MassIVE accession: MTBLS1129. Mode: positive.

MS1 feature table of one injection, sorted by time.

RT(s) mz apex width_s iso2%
156 246.170 6.3e3 2 -
156 272.933 5.7e3 21 -
156 602.248 4.7e3 2 -
156 554.767 7.0e3 3 -
156 475.208 5.0e3 2 -
156 627.283 4.7e3 2 -
156 489.599 4.2e3 2 -
156 394.854 3.9e3 3 -
156 709.935 2.8e4 2 -
156 710.078 2.7e4 2 -
156 709.795 2.3e4 2 -
156 710.221 2.1e4 3 -
156 828.090 2.0e4 2 -
156 827.921 1.4e4 2 -
156 828.421 1.4e4 2 -
156 710.365 1.3e4 2 -
156 621.318 9.5e3 2 -
156 449.746 9.1e3 3 -
156 621.444 8.9e3 2 -
156 709.649 7.8e3 2 -
156 621.195 6.6e3 2 -
156 710.512 6.1e3 3 -
156 993.504 5.2e3 2 -
156 993.700 4.8e3 3 -
156 660.775 4.2e3 2 -
156 993.905 4.1e3 2 -
156 993.301 4.0e3 2 -
156 715.355 3.6e3 2 -
157 448.189 2.3e4 2 -
157 516.288 1.1e4 2 -
157 621.450 8.8e3 3 -
157 671.778 8.3e3 2 -
157 621.571 6.3e3 2 -
157 710.504 6.0e3 3 -
157 460.839 4.9e3 2 -
157 834.411 4.4e3 2 -
157 828.753 4.1e3 3 -
157 442.864 3.9e3 2 -
157 548.928 3.8e3 2 -
157 406.676 2.1e4 2 -
157 387.705 1.5e4 2 -
157 573.756 1.2e4 2 -
157 271.457 9.3e3 2 -
157 395.489 6.9e3 2 -
157 357.143 6.0e3 2 -
157 373.215 4.6e3 3 -
157 425.652 4.1e3 2 -
157 612.309 4.1e3 3 -
157 271.788 3.7e3 2 -
157 663.792 3.6e3 2 -
157 416.542 2.5e4 2 -
157 397.888 1.8e4 2 -
157 419.169 1.0e4 2 -
157 312.657 8.5e3 2 -
157 538.291 8.1e3 3 -
157 399.523 7.6e3 2 -
157 616.317 7.5e3 3 -
157 745.419 7.0e3 2 -
157 628.248 5.4e3 2 -
157 312.911 5.3e3 2 -
157 598.353 4.3e3 2 -
157 411.217 4.3e3 2 -
157 485.270 4.3e3 3 -
157 429.190 4.0e3 2 -
157 398.689 3.7e3 2 -
157 392.188 3.6e3 1 -
158 609.275 2.5e4 2 -
158 586.331 1.5e4 2 -
158 608.313 1.2e4 2 -
158 677.805 1.2e4 2 -
158 476.275 1.1e4 3 -
158 624.304 1.1e4 3 -
158 597.321 7.6e3 2 -
158 594.313 5.7e3 3 -
158 464.855 3.6e3 2 -
158 637.788 1.3e4 3 -
158 438.177 6.2e3 2 -
158 338.158 4.6e3 2 -
158 396.546 3.8e3 2 -
158 477.254 7.7e3 2 -
159 736.390 1.9e4 2 -
159 758.372 1.2e4 2 -
159 744.372 1.0e4 2 -
159 755.364 9.6e3 2 -
159 496.586 7.7e3 2 -
159 363.957 6.6e3 2 -
159 626.329 6.1e3 2 -
159 797.853 4.4e3 2 -
159 558.789 4.0e3 2 -
159 512.768 3.9e3 2 -
159 417.890 3.7e3 2 -
159 359.200 3.6e3 2 -
159 747.377 9.7e3 2 -
159 494.774 8.7e3 2 -
159 369.084 8.3e3 2 -
159 661.265 8.1e3 2 -
159 699.212 6.9e3 2 -
159 683.243 6.3e3 3 -
159 572.220 5.3e3 2 -
159 342.122 5.1e3 2 -
159 501.183 4.8e3 2 -
159 390.602 4.3e3 2 -
159 562.612 4.1e3 2 -
159 588.337 8.8e3 2 -
159 538.946 6.1e3 3 -
159 390.804 5.0e3 3 -
159 432.224 4.0e3 2 -
159 366.902 3.7e3 1 -
159 414.197 3.6e3 2 -
160 388.253 3.0e4 2 -
160 599.284 2.2e4 2 -
160 399.861 2.0e4 2 -
160 371.226 1.6e4 2 -
160 412.509 1.2e4 2 -
160 540.747 7.2e3 2 -
160 239.969 5.0e3 4 -
160 325.206 4.8e3 2 -
160 476.716 3.6e3 2 -
160 593.908 4.9e3 2 -
160 409.183 3.9e3 2 -
160 538.740 3.9e3 2 -
160 305.167 3.7e3 2 -
160 458.761 3.5e3 3 -
160 519.765 2.0e4 2 -
160 359.495 6.7e3 2 -
160 699.357 6.3e3 2 -
160 594.107 3.8e3 2 -
160 509.236 3.7e3 3 -
161 687.588 1.1e4 2 -
161 465.873 9.4e3 2 -
161 667.092 8.4e3 2 -
161 699.606 6.5e3 2 -
161 666.842 6.4e3 2 -
161 466.539 5.9e3 2 -
161 438.174 5.7e3 2 -
161 478.523 5.1e3 2 -
161 496.786 5.0e3 2 -
161 688.089 4.3e3 1 -
161 544.753 4.2e3 2 -
161 353.653 3.0e4 2 -
161 353.903 2.3e4 2 -
161 698.308 1.6e4 2 -
161 458.549 1.0e4 2 -
161 533.293 9.1e3 2 -
161 725.265 8.7e3 2 -
161 717.281 7.0e3 2 -
161 613.794 4.3e3 2 -
161 476.520 4.0e3 2 -
161 496.495 4.0e3 2 -
161 349.657 3.6e3 2 -
161 272.183 1.3e4 3 -
161 469.007 8.0e3 2 -
161 409.721 7.1e3 2 -
161 468.757 7.1e3 2 -
161 433.190 6.8e3 2 -
161 825.909 5.2e3 2 -
161 531.608 5.1e3 2 -
161 728.896 5.1e3 2 -
161 625.006 3.7e3 2 -
161 474.256 3.7e3 1 -
161 573.264 3.6e3 2 -
161 537.615 2.3e4 2 -
161 672.351 1.9e4 2 -
161 446.239 1.5e4 2 -
161 418.203 1.1e4 2 -
161 568.915 1.0e4 2 -
161 833.888 1.0e4 2 -
161 628.836 9.9e3 2 -
161 413.707 9.0e3 2 -
161 578.313 9.0e3 2 -
161 426.937 8.9e3 2 -
161 427.190 8.4e3 2 -
161 413.456 8.0e3 2 -
161 550.941 7.9e3 2 -
161 328.159 7.4e3 2 -
161 852.862 4.8e3 2 -
161 486.597 4.0e3 2 -
161 563.592 4.0e3 1 -
161 581.561 3.8e3 2 -
161 421.443 3.7e3 2 -
162 419.249 1.8e4 2 -
162 335.615 1.3e4 2 -
162 463.161 6.5e3 2 -
162 729.387 3.5e3 3 -
162 560.259 1.8e4 2 -
162 552.270 1.7e4 3 -
162 575.300 8.1e3 2 -
162 615.346 7.6e3 2 -
162 541.525 5.8e3 2 -
162 759.375 5.1e3 4 -
162 327.148 4.8e3 2 -
162 579.232 4.3e3 1 -
162 280.636 4.1e3 2 -
162 368.517 4.1e3 2 -
162 563.270 3.7e3 3 -
162 437.866 1.9e4 2 -
162 777.880 1.5e4 2 -
162 778.132 1.3e4 2 -
162 758.974 9.7e3 2 -
162 147.092 9.1e3 4 -
